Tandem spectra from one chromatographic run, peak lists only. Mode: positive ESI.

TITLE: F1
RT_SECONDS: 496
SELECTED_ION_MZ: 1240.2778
mass/charge	intensity
177.1221	6.5
203.0521	49.1
205.0756	6.4
238.1090	6.7
245.2258	6.9
307.1700	7.0
329.2896	7.2
333.9526	7.6
339.0476	7.2
395.3608	7.2
396.3348	6.9
396.3784	6.9
412.3614	6.5
430.3632	7.2
613.3562	6.5
613.4055	32.0
614.4056	7.4
614.5010	6.7
615.4312	7.9
631.4126	100.0
632.4156	56.0
633.4177	6.5
633.5063	7.0
634.8752	13.7
775.6166	7.6
1000.7539	6.9
1169.4462	6.9
1221.1306	8.1
//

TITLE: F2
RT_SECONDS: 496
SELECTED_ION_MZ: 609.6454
mass/charge	intensity
119.0821	15.9
121.1005	10.0
135.1308	12.5
137.1308	9.5
145.0536	12.0
145.1202	12.2
147.1226	9.5
171.1149	16.1
173.1329	13.3
189.1700	10.0
191.0573	10.0
191.1482	8.8
207.1064	9.5
221.2264	17.9
229.1551	10.3
253.1938	21.3
299.2689	9.3
383.3735	15.0
393.3550	63.3
394.3564	26.9
395.3622	9.0
411.3634	100.0
412.3639	34.8
429.3732	26.9
430.3752	16.4
447.3895	19.6
562.7847	9.8
606.4047	11.2
//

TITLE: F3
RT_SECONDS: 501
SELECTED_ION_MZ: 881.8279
mass/charge	intensity
156.0419	15.8
220.9306	16.2
243.0870	17.2
255.0910	19.1
301.0881	21.1
313.2861	23.1
369.1332	15.8
466.5338	19.1
475.3618	24.8
497.3146	45.2
498.3062	33.0
545.2844	21.8
553.2571	23.8
554.2646	36.0
556.3184	19.8
609.8690	16.5
613.3653	25.1
621.3613	15.8
625.3625	38.6
626.3592	30.7
665.3989	19.8
681.3934	16.5
693.3586	25.4
721.3986	22.8
735.4250	27.1
792.4559	17.8
846.4949	21.5
879.5062	100.0
//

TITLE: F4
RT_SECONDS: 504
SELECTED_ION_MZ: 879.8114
mass/charge	intensity
109.0981	46.4
157.0668	53.6
185.0408	91.1
226.9592	65.2
263.1747	46.4
270.9848	50.0
290.2159	53.6
301.0877	46.4
315.1121	63.4
345.2268	46.4
360.1081	50.0
362.2862	50.0
403.9525	47.3
423.3138	56.2
497.3031	54.5
498.3109	100.0
553.2586	67.0
554.2577	56.2
565.3271	51.8
625.3567	78.6
663.8021	49.1
665.4001	90.2
679.3862	53.6
680.3765	59.8
719.4156	52.7
793.4330	52.7
845.5093	52.7
846.5168	86.6
//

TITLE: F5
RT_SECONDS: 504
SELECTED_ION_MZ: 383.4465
mass/charge	intensity
156.1016	85.5
170.0111	56.5
187.1178	55.1
190.2059	55.1
197.1334	72.4
206.1998	58.0
223.1482	100.0
225.0276	50.7
243.2111	56.5
252.9125	76.8
323.0303	56.5
324.7490	63.8
335.1208	60.8
354.8754	78.3
363.3031	79.7
381.2706	56.5
381.3086	39.1
381.7058	58.0
//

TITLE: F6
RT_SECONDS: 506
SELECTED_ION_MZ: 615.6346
mass/charge	intensity
192.0712	43.0
197.0974	48.4
226.9422	44.1
254.1421	48.4
274.2571	40.9
289.0685	44.1
297.1447	44.1
301.1434	65.6
301.2159	52.7
305.1758	46.2
310.1068	38.7
313.2681	44.1
319.2442	46.2
336.2186	44.1
357.1584	100.0
360.3126	55.9
366.3388	39.8
371.9658	39.8
412.3621	44.1
419.1533	43.0
441.2294	38.7
526.2383	37.6
555.4085	37.6
569.2898	43.0
573.3750	43.0
608.3672	61.3
613.3290	86.1
613.4023	68.8
//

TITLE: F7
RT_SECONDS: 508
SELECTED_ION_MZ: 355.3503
mass/charge	intensity
98.9723	91.2
119.0845	52.9
159.0012	54.4
161.1308	76.5
169.1071	82.3
188.0254	64.7
223.1782	86.7
272.9768	66.2
278.1357	57.4
286.2540	55.9
288.9162	69.1
309.0844	52.9
310.9025	60.3
312.2054	51.5
313.2984	79.4
315.1466	51.5
316.1998	98.6
321.3275	63.2
325.2242	100.0
327.2101	54.4
335.2900	83.8
352.0181	82.3
353.2028	48.5
353.2662	89.7
//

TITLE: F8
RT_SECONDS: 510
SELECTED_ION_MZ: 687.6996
mass/charge	intensity
131.0910	6.8
196.0624	5.3
253.2293	5.3
276.0955	5.1
283.1320	6.3
284.0802	5.4
287.2244	6.4
288.9203	5.9
297.1686	7.2
301.2193	5.5
305.2452	6.8
314.2690	5.8
355.2293	100.0
355.3453	5.9
356.2352	14.6
357.2257	8.9
357.2749	6.8
358.2233	11.2
361.1931	6.8
367.0550	6.9
463.3365	6.6
534.8539	6.0
584.3898	6.9
618.4393	8.5
629.4375	6.3
645.4214	6.3
684.4366	8.6
685.4639	7.3
//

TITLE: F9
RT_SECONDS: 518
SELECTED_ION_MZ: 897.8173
mass/charge	intensity
159.0779	33.3
211.0557	36.7
242.9157	40.0
265.1992	38.0
301.0795	32.0
313.2707	39.3
326.9467	33.3
343.0488	36.0
373.1210	37.3
435.3183	34.0
497.3062	51.3
541.2938	32.7
564.2205	52.7
619.2883	43.3
625.3553	100.0
639.3582	50.6
641.3793	37.3
651.3668	44.0
675.3942	62.6
729.2859	51.3
731.2745	54.7
785.3377	56.0
823.4225	38.0
832.8986	40.0
833.5303	37.3
846.5167	34.0
863.5171	44.7
895.5302	73.3
//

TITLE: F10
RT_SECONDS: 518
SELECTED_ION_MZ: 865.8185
mass/charge	intensity
173.1375	41.2
185.0379	35.3
205.0548	39.0
216.9290	35.3
227.0460	37.5
301.0960	52.9
316.1104	39.0
320.8736	36.0
369.1578	36.0
393.2287	35.3
399.1363	37.5
445.1872	39.0
497.3048	92.7
538.3151	35.3
569.3265	39.0
572.3273	33.8
588.3116	35.3
624.3845	36.0
625.3568	100.0
642.3976	35.3
665.3813	63.2
685.4873	39.7
765.4294	37.5
773.3431	36.8
777.4377	52.2
778.4445	39.0
861.5044	50.0
863.5136	67.6
//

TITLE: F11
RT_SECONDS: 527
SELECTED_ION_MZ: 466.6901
mass/charge	intensity
134.1002	25.4
137.0610	32.6
182.9112	38.1
208.1319	22.6
223.1028	23.2
242.2803	22.1
245.0382	22.6
256.1781	26.5
265.2049	26.0
265.9701	26.0
279.0546	22.1
289.1452	22.6
295.1896	27.1
314.2680	23.2
320.8129	22.6
334.2541	33.1
345.2153	29.8
369.3793	27.6
380.2337	25.4
426.3151	24.3
427.2938	24.9
446.2666	22.6
446.3688	51.9
447.3837	22.1
463.3066	38.7
463.3633	22.1
464.3095	100.0
465.1794	23.2
//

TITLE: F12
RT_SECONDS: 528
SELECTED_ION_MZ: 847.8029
mass/charge	intensity
127.0594	18.3
179.0861	17.9
241.2439	17.9
295.1955	30.1
313.2727	32.6
331.2209	29.7
349.1264	18.6
373.1975	33.7
375.2082	28.0
377.2406	18.3
401.1460	17.9
403.3008	18.6
415.1458	17.6
497.3051	100.0
498.3093	40.1
551.4382	25.8
573.3557	19.7
579.4490	17.6
591.3025	26.2
593.2994	38.7
626.3615	24.4
675.3977	19.0
687.4733	18.3
751.4389	43.7
763.4255	29.0
807.6660	22.6
844.4789	23.7
845.5056	43.7
//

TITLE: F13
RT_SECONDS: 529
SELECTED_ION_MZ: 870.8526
mass/charge	intensity
235.1362	37.2
301.2103	34.3
315.1062	30.7
413.2148	38.0
429.2055	27.0
453.2061	32.1
497.2970	27.0
512.2732	33.2
525.2322	61.7
526.2270	29.2
537.3080	27.7
582.2960	42.7
595.3074	28.5
623.3423	34.7
624.3539	39.0
627.3359	28.5
641.3573	30.3
643.3367	35.0
651.3718	27.0
653.3548	25.5
737.4025	27.4
749.4327	60.2
767.4505	100.0
768.4557	28.1
824.5181	29.9
866.5214	51.1
867.5339	83.9
868.5578	52.2
//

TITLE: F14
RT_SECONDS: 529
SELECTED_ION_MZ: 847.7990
mass/charge	intensity
177.1025	23.0
184.9998	26.7
217.0929	26.3
223.0937	24.4
251.0891	23.5
295.1943	71.9
299.2564	22.6
301.0860	35.0
301.2087	42.4
313.2084	49.8
313.2693	51.2
322.2647	23.5
331.2218	37.3
332.2126	24.9
354.2865	23.5
368.7636	23.0
373.1970	66.3
497.3089	100.0
498.3103	51.2
520.3163	23.5
551.4373	59.9
569.4345	31.8
663.4645	24.4
665.3831	28.1
763.4162	23.0
827.6176	25.8
844.5776	25.3
845.4915	42.4
//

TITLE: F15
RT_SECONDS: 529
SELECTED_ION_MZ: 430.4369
mass/charge	intensity
109.1011	57.1
127.0167	40.8
133.0148	45.9
145.0975	40.8
155.0878	45.9
170.0748	43.9
172.1178	43.9
177.1105	55.1
185.1335	50.0
197.1323	83.6
227.1087	47.9
227.1297	53.0
229.1251	43.9
247.2355	48.9
299.2357	51.0
299.2736	42.8
313.2633	42.8
367.2476	56.1
383.2859	82.6
388.1266	47.9
390.2265	43.9
395.2815	79.6
398.3055	45.9
411.2777	100.0
415.2477	69.4
427.2729	45.9
427.3922	55.1
428.3129	44.9
//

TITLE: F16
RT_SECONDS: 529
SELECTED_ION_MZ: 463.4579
mass/charge	intensity
103.0402	76.8
111.0529	69.6
151.1927	82.1
175.0933	87.5
181.0858	73.2
207.1054	76.8
207.1398	94.6
214.2470	82.1
221.0779	66.0
223.0640	64.3
224.0606	66.0
242.1903	75.0
242.2863	80.3
250.1441	67.8
287.0073	69.6
294.2387	69.6
333.3087	67.8
365.2607	85.7
372.1566	100.0
393.1995	69.6
400.7792	64.3
402.2343	66.0
414.1204	62.5
417.3212	69.6
419.2907	85.7
445.3340	67.8
445.3924	78.5
449.4368	66.0
//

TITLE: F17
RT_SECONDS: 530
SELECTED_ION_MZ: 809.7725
mass/charge	intensity
133.0814	48.0
137.0609	48.0
194.1240	68.4
236.1533	46.9
280.2156	49.0
295.1901	77.5
297.1125	50.0
300.2037	49.0
312.3238	48.0
313.2763	46.9
335.1779	67.3
354.2004	50.0
357.2513	54.1
372.1259	45.9
391.1995	56.1
393.2272	63.3
402.3062	51.0
453.2961	56.1
551.4286	100.0
552.4403	70.4
553.2614	46.9
553.3029	65.3
554.2523	60.2
613.3826	65.3
628.5390	46.9
645.4819	51.0
681.3875	67.3
807.5314	66.3
//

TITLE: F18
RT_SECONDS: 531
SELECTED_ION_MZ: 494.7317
mass/charge	intensity
135.0836	38.8
158.9597	50.5
174.1232	39.8
175.1092	38.8
184.8863	52.4
217.1078	39.8
225.0745	45.6
226.9466	40.8
236.1199	40.8
237.1666	40.8
242.2865	44.7
266.1681	40.8
270.3137	43.7
288.9185	40.8
313.2530	43.7
323.2587	39.8
329.1556	52.4
349.1710	37.9
358.1396	37.9
362.3010	39.8
363.1801	48.6
371.2132	45.6
394.3330	38.8
396.3902	43.7
430.2993	47.6
451.1260	45.6
451.2020	42.7
492.4041	100.0
//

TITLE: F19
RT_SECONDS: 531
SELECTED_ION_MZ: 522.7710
mass/charge	intensity
214.0841	100.0
263.2062	67.8
290.0391	74.2
310.3090	58.0
313.2741	62.9
365.2229	66.1
365.2838	66.1
375.2454	74.2
397.1789	62.9
401.2177	66.1
463.3274	74.2
474.5424	75.8
//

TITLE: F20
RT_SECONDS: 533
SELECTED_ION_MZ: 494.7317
mass/charge	intensity
124.1229	57.1
139.0433	55.8
152.9522	68.9
158.9659	55.8
161.1474	61.0
173.1140	52.0
175.1146	54.6
203.0827	55.8
214.1454	65.0
226.9532	53.2
239.1503	61.0
270.3132	59.8
288.9267	77.9
320.2574	59.8
362.9226	52.0
367.1955	52.0
378.2463	50.6
390.2978	92.2
430.2976	52.0
432.1445	58.5
437.2359	52.0
451.8958	53.2
453.2290	58.5
453.3265	54.6
462.7883	52.0
467.2762	52.0
489.7986	53.2
492.3969	100.0
//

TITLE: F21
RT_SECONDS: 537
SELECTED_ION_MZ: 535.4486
mass/charge	intensity
133.0660	35.8
162.1321	31.4
224.9085	30.7
254.1199	33.6
303.0354	34.3
314.1743	38.7
329.9373	30.7
350.3112	42.3
353.1771	31.4
364.3051	32.1
408.3208	42.3
419.1831	44.5
434.2084	32.9
434.2448	48.2
435.2123	49.6
435.2574	35.0
437.2777	38.7
445.8107	38.7
447.2296	97.1
448.2080	100.0
449.2580	40.9
463.2929	33.6
480.2482	33.6
484.8987	36.5
506.2487	61.3
507.2748	68.6
520.2393	31.4
533.3899	51.8
//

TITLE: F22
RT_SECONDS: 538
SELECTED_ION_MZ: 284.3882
mass/charge	intensity
105.0683	63.5
113.1263	61.9
114.0891	58.8
121.1007	85.7
128.1050	57.2
133.0981	66.7
139.1069	69.9
142.1250	84.1
144.0982	63.5
153.1275	65.1
183.0762	74.6
195.1680	39.7
205.1839	58.8
208.8568	100.0
242.1234	63.5
248.2464	85.7
249.2462	65.1
263.8663	55.6
//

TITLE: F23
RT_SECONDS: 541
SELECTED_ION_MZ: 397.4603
mass/charge	intensity
175.1469	77.3
227.1490	60.6
259.9381	59.1
262.9203	100.0
264.8434	72.7
283.9565	77.3
308.3369	78.8
327.2123	45.4
328.2326	77.3
332.0441	75.8
394.1888	53.0
395.2135	45.4
395.3470	77.3
//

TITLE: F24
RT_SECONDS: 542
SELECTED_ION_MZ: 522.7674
mass/charge	intensity
95.0815	71.4
164.9234	85.7
171.0790	64.3
177.1116	87.5
184.8889	57.2
187.0662	71.4
199.1136	66.1
207.0237	80.4
265.1254	73.2
268.3000	73.2
270.3138	100.0
280.1009	84.0
297.0356	67.9
313.2936	92.9
320.8773	67.9
325.1198	67.9
354.2289	64.3
387.2868	84.0
388.8586	66.1
410.3098	75.0
413.9734	76.8
436.9454	82.1
479.2595	66.1
480.2574	71.4
484.2291	75.0
484.3561	64.3
485.8022	78.6
508.5237	96.5
//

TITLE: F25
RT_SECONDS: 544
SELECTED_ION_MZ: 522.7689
mass/charge	intensity
101.0591	73.7
140.9583	93.0
158.9584	100.0
177.1065	73.7
192.1374	82.4
225.9126	89.5
231.1431	91.2
236.1245	71.9
270.3135	98.3
271.3200	78.9
279.8680	61.4
280.1144	61.4
295.0366	82.4
313.2762	78.9
323.3073	70.2
327.9244	68.4
344.6707	73.7
385.2108	64.9
387.1736	64.9
402.1660	66.7
412.2227	89.5
439.3988	73.7
455.3610	75.5
475.3459	94.7
476.3329	82.4
499.3851	73.7
503.2926	66.7
519.5262	70.2
//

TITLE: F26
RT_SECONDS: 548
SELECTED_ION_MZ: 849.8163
mass/charge	intensity
121.0607	24.9
185.0422	28.5
195.0317	24.3
240.2437	27.0
270.9774	30.1
357.0634	24.3
369.1484	46.1
373.1079	25.9
399.1917	28.5
416.1963	29.6
425.1372	24.3
455.1919	24.9
497.3175	100.0
498.3143	47.1
555.3618	27.0
569.3279	71.5
570.3248	49.2
571.3326	41.5
624.3743	30.1
625.3696	36.3
653.3759	45.1
665.3909	78.3
666.3783	56.5
667.3801	37.3
761.4254	43.5
831.4968	24.3
846.5047	29.6
847.5123	30.1
//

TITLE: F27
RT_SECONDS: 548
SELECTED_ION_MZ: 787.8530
mass/charge	intensity
105.0719	54.1
109.1032	52.1
128.0459	46.9
159.9674	52.1
172.1153	52.1
175.0802	45.9
187.0755	60.2
216.9260	57.1
243.1265	55.1
259.1515	52.1
313.2715	89.8
313.3410	45.9
317.1421	46.9
353.1454	46.9
373.2458	62.2
387.3354	47.9
416.4886	46.9
426.3565	54.1
514.4333	52.1
570.4911	45.9
627.4839	54.1
629.4786	100.0
630.4904	85.7
630.5911	46.9
652.9089	49.0
660.7975	50.0
771.4958	63.2
773.5033	62.2
//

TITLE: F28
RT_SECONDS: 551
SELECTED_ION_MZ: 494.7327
mass/charge	intensity
155.0977	100.0
172.1151	69.5
200.1129	71.2
226.9480	44.1
242.2893	74.6
288.9285	81.4
290.9305	64.4
294.9215	67.8
294.9454	69.5
313.2843	88.2
339.7726	61.0
343.0003	88.2
349.1891	74.6
362.9160	55.9
405.1444	61.0
446.2828	84.8
455.1232	55.9
457.1505	61.0
460.4379	78.0
463.2840	64.4
470.8605	79.7
483.0224	83.0
491.2915	62.7
492.2666	79.7
492.3637	96.6
//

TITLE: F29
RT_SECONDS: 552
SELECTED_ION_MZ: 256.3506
mass/charge	intensity
113.0622	33.6
117.9590	40.8
131.0282	32.8
133.0791	33.6
139.0011	41.6
155.9687	35.2
177.8660	32.0
192.9117	34.4
210.2296	30.4
213.0691	39.2
213.8366	32.8
238.2526	100.0
254.1661	29.6
254.7469	28.8
//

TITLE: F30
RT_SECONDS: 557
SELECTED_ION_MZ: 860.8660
mass/charge	intensity
120.0471	27.5
185.0451	50.5
262.0971	27.5
301.0856	27.1
313.2790	55.6
315.0996	40.8
317.0786	26.5
361.0790	26.5
362.9264	26.5
369.1533	29.1
404.3126	26.0
441.1726	34.7
455.2644	25.5
461.2486	26.5
466.5256	34.7
497.3086	71.4
498.3028	39.3
569.3326	94.9
570.3491	26.5
624.3929	57.1
625.3549	100.0
653.3773	34.2
679.4044	36.7
759.4188	48.5
777.4371	28.6
831.5122	92.3
832.5377	26.0
845.5120	29.6
//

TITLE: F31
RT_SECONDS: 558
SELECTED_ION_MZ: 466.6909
mass/charge	intensity
155.1457	75.8
177.1180	83.9
182.8891	71.0
184.9073	61.3
197.1514	58.1
203.0135	64.5
226.9582	100.0
242.2796	93.6
304.1076	66.1
304.8158	56.4
320.9793	75.8
329.2050	59.7
345.2030	77.4
354.2369	85.5
373.2157	79.1
385.2226	67.7
391.2166	75.8
396.3096	77.4
400.3640	62.9
411.0923	56.4
424.3568	56.4
446.7486	64.5
463.2772	85.5
463.7698	87.1
464.3079	50.0
464.3586	58.1
464.4037	75.8
//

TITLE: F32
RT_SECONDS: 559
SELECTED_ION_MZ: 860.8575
mass/charge	intensity
71.0491	24.9
226.9533	42.7
265.2072	23.2
266.1964	22.0
300.1168	24.1
301.0891	34.0
313.2691	53.5
314.2746	24.9
341.1230	29.1
373.0984	45.2
415.1607	30.7
429.2152	21.6
496.2023	24.9
497.3078	77.6
498.3060	37.4
503.1939	27.0
533.3575	26.6
541.2948	21.2
569.3226	42.3
613.3506	25.3
616.3353	21.2
623.3829	24.5
624.3845	22.0
629.4792	24.5
679.4003	100.0
829.5341	24.5
831.5421	39.0
847.5307	48.1
//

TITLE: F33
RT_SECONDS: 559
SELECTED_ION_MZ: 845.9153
mass/charge	intensity
193.1184	26.0
301.0866	36.0
313.2761	43.6
315.1127	36.4
329.1311	41.2
341.2770	30.4
373.1097	50.4
377.2729	28.4
409.3068	22.8
445.1810	22.0
471.2003	21.6
475.3190	32.4
497.3005	100.0
498.3128	22.0
569.3263	41.6
613.3613	22.0
614.3448	26.8
663.4163	25.2
665.3889	28.4
679.3888	25.2
680.4068	59.2
759.4177	32.0
761.4421	64.4
762.4453	21.6
830.5153	31.2
831.5263	21.6
842.5244	23.2
843.4866	27.2
//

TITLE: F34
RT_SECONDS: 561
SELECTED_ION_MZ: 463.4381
mass/charge	intensity
157.0662	100.0
173.0821	72.2
189.0072	70.5
221.1540	59.0
223.0577	73.8
226.9465	78.7
239.0296	77.1
253.9500	77.1
255.1976	62.3
270.3124	90.2
291.2425	88.6
310.2627	73.8
354.1961	70.5
373.2046	60.7
386.2389	72.2
393.2060	68.9
423.2700	70.5
430.9280	65.6
461.2942	59.0
//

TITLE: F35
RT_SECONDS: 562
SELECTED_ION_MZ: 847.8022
mass/charge	intensity
259.0778	23.8
302.0959	23.3
313.2778	100.0
315.1030	25.7
329.1205	25.7
333.9921	28.1
373.1115	24.3
410.6861	27.6
414.2420	24.3
430.9123	28.1
441.3247	24.3
455.2920	25.2
497.3063	28.1
498.3056	31.4
569.3224	42.9
570.3199	31.4
583.3638	29.5
625.3546	35.2
665.3885	95.7
681.4145	22.9
709.4786	29.0
721.4045	30.5
722.4226	31.4
759.4171	31.9
780.5384	43.3
831.4944	33.3
831.5396	23.8
845.6364	26.2
//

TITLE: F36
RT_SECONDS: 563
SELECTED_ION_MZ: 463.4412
mass/charge	intensity
175.1407	78.9
200.9555	73.7
201.0119	82.4
207.1284	64.9
209.1204	71.9
221.0805	78.9
226.9619	77.2
235.1363	68.4
242.2899	70.2
243.2908	63.2
243.9430	89.5
287.1423	63.2
298.3039	64.9
306.0197	66.7
308.1815	100.0
383.2035	86.0
390.4035	77.2
393.2162	66.7
393.2549	98.2
394.2103	84.2
398.8299	66.7
398.8697	84.2
407.0051	73.7
418.3951	78.9
423.2398	77.2
425.3012	70.2
432.8970	64.9
461.4703	78.9
//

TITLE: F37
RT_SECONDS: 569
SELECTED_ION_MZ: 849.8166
mass/charge	intensity
154.0867	10.1
226.9534	14.5
301.0854	28.8
313.2740	13.8
315.0992	20.6
329.1143	11.9
373.1121	13.8
397.9858	10.6
415.1542	11.0
443.1812	11.0
497.3113	64.9
498.3088	13.8
569.3229	18.0
570.3405	10.3
625.3571	38.3
639.3779	12.7
678.3820	10.8
705.4285	12.1
721.4194	15.4
759.4159	40.6
760.4338	22.2
761.4378	11.7
762.4528	12.8
763.4407	12.3
781.5601	10.1
831.5209	13.8
845.4933	10.1
847.5186	100.0
//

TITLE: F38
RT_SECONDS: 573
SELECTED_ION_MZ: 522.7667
mass/charge	intensity
167.1417	47.7
178.0829	46.6
189.0834	62.5
211.1011	55.7
225.0887	51.1
252.9712	50.0
253.0662	50.0
268.2982	54.5
280.2752	60.2
309.9512	67.0
317.9111	50.0
320.8553	50.0
338.9554	48.8
378.2692	45.5
383.8972	45.5
388.8470	45.5
397.6906	51.1
401.6842	55.7
438.1625	59.1
439.4003	42.0
453.1697	47.7
456.2669	47.7
458.8333	48.8
483.2903	59.1
485.3094	43.2
501.3412	44.3
520.5875	100.0
521.1801	78.4
//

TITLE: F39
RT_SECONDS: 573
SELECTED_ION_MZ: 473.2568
mass/charge	intensity
109.0981	10.0
116.0500	11.6
129.0488	13.0
149.0588	8.9
151.9415	9.1
158.9615	10.3
172.1164	40.9
174.1092	10.0
200.9492	8.0
268.0209	10.0
272.9456	8.2
286.0304	16.0
287.0374	8.2
289.0838	10.0
317.0284	8.2
392.2141	12.3
399.1481	8.7
417.2404	8.0
441.2624	13.0
455.4258	8.4
470.1925	10.3
470.2914	5.9
470.3867	10.3
471.1048	100.0
471.1983	9.6
471.2486	6.4
471.2994	8.0
471.3607	8.4
//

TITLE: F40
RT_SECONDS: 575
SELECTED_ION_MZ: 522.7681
mass/charge	intensity
131.0843	40.9
151.1088	41.9
184.8888	47.3
194.1484	41.9
210.0964	46.2
216.0939	39.8
226.9542	59.1
252.8701	37.6
265.9581	48.4
270.3164	100.0
271.3244	50.5
313.2810	37.6
354.3842	54.8
357.1538	49.4
359.9795	40.9
412.8264	46.2
443.3172	45.2
455.1883	45.2
455.2435	38.7
475.2585	39.8
478.7392	38.7
484.4416	43.0
488.3513	48.4
488.5096	50.5
519.2917	34.4
520.5938	39.8
521.2121	40.9
521.2439	50.5
//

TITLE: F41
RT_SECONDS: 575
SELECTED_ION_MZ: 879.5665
mass/charge	intensity
172.1148	11.5
268.0302	4.5
286.0370	7.9
471.1049	100.0
472.1115	25.1
473.1031	52.4
474.1079	18.0
475.1069	21.9
522.6000	9.8
//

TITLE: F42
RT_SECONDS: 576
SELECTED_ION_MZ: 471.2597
mass/charge	intensity
116.0514	40.2
128.1417	15.6
158.9740	17.8
166.9360	15.0
172.1143	100.0
173.1145	24.8
181.1306	15.6
185.0829	13.2
215.1122	15.3
219.9925	14.4
265.9603	12.3
268.0248	17.8
284.1323	16.9
285.9698	15.6
286.0345	15.6
288.0394	15.6
333.1888	12.9
378.2033	13.8
383.6555	14.4
403.0890	12.9
420.1920	14.7
441.2665	12.6
468.4726	13.8
468.5369	18.7
469.2977	22.7
469.3656	15.0
469.5024	15.0
471.2649	36.2
//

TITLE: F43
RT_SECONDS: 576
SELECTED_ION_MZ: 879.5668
mass/charge	intensity
116.0560	7.5
128.1440	5.3
135.0109	7.5
157.1055	5.4
171.9813	5.9
172.1138	33.6
173.1142	5.8
174.1092	6.8
265.9760	5.8
269.0186	6.8
287.0407	8.2
288.0360	6.2
349.1484	5.2
352.0953	5.4
469.2928	6.3
471.1070	100.0
471.2198	5.3
472.1107	23.2
473.1010	57.6
474.1066	25.4
522.5922	9.7
566.8766	7.0
653.4087	5.6
702.8662	5.7
741.8842	6.3
790.4975	5.3
810.5775	5.2
877.5458	5.3
//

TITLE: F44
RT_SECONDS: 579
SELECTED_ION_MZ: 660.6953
mass/charge	intensity
157.0980	53.7
164.0768	52.5
188.1106	68.8
192.1104	56.2
199.0863	51.2
203.0700	57.5
250.1405	58.7
252.8793	57.5
279.2401	68.8
290.2045	68.8
334.2158	65.0
356.3454	50.0
356.9203	55.0
406.2228	77.5
418.2871	56.2
448.2960	100.0
449.2999	52.5
455.2982	51.2
479.3745	55.0
491.3321	53.7
610.9767	62.5
624.4171	52.5
629.4017	51.2
642.5016	50.0
643.4634	56.2
657.3795	52.5
658.3767	63.7
658.8823	50.0
//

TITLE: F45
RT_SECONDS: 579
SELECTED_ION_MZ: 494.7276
mass/charge	intensity
144.0751	84.8
155.1787	72.7
158.9656	77.2
177.1176	69.7
226.9495	60.6
257.1975	68.1
270.9867	66.7
288.9164	100.0
294.1871	68.1
344.3430	54.5
362.9265	63.6
395.2104	83.3
413.2466	56.0
450.3573	72.7
457.1171	65.1
457.2278	53.0
459.3660	65.1
475.1366	69.7
479.3759	78.8
492.3558	59.1
492.5486	66.7
493.2246	54.5
//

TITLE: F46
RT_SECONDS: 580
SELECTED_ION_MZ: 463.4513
mass/charge	intensity
116.0599	64.0
173.0085	76.5
189.0590	79.7
221.0386	65.6
226.9465	70.3
229.1007	67.2
232.1275	90.6
253.1803	59.4
259.1864	85.9
270.0216	57.8
270.3192	100.0
336.9367	56.2
351.1829	79.7
366.2124	76.5
393.2066	56.2
394.2069	56.2
420.3311	64.0
427.3848	56.2
428.0103	57.8
438.4461	57.8
453.3226	62.5
460.7706	87.5
461.1850	75.0
461.3707	65.6
//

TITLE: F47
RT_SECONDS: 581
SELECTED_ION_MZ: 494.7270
mass/charge	intensity
145.0876	41.6
177.1738	40.4
185.8852	44.9
188.0972	52.8
207.1164	100.0
226.9479	43.8
239.1466	49.4
288.9217	39.3
294.9525	82.0
320.2108	53.9
362.9263	47.2
395.1595	50.5
453.0092	40.4
453.7887	40.4
455.3583	40.4
459.2898	43.8
463.2639	39.3
477.2994	50.5
492.2973	42.7
492.3988	48.3
492.5359	46.1
//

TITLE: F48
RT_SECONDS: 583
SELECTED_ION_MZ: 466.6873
mass/charge	intensity
124.1176	38.2
137.1301	39.1
158.9617	36.4
231.0867	40.9
242.2903	31.8
265.9735	42.7
300.1280	35.5
303.1205	35.5
327.9115	36.4
343.1078	31.8
354.1672	39.1
423.3226	44.5
429.3328	36.4
434.2610	41.8
463.2998	41.8
463.7653	44.5
464.3010	100.0
//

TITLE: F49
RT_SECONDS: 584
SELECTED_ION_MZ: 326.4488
mass/charge	intensity
52.0040	61.2
97.0654	77.6
116.1042	61.2
163.1507	55.2
192.1824	58.2
227.1414	100.0
250.1975	55.2
256.2664	47.8
257.2672	73.1
259.2794	53.7
286.3101	67.2
288.3235	71.6
290.9885	53.7
//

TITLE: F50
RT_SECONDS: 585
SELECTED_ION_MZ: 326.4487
mass/charge	intensity
123.1153	21.4
147.0397	16.5
189.0835	18.8
256.2609	100.0
257.2679	15.2
258.2709	38.4
281.0853	22.3
286.2728	20.5
303.8654	15.6
//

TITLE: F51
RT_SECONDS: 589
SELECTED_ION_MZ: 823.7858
mass/charge	intensity
135.0064	48.6
157.1032	37.4
158.9616	35.5
165.0596	54.2
268.9731	51.4
277.1960	36.4
279.1905	42.1
307.0752	43.9
313.2761	72.9
349.1040	42.1
349.1942	100.0
350.2127	37.4
371.1558	43.0
459.3536	35.5
460.7747	41.1
497.3019	100.0
498.3033	35.5
509.5811	50.5
516.1687	36.4
533.2041	42.1
555.3538	50.5
567.2874	50.5
568.2769	72.9
599.4454	38.3
663.5029	56.1
731.4407	38.3
757.4924	37.4
820.4419	41.1
//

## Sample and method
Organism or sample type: Cyanobacteria
MS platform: maXis
Preparation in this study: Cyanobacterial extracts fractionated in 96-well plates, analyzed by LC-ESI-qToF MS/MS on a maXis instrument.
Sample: method: LC-ESI-qToF MS/MS, maXis
Title: Cyanobacteria
Accession: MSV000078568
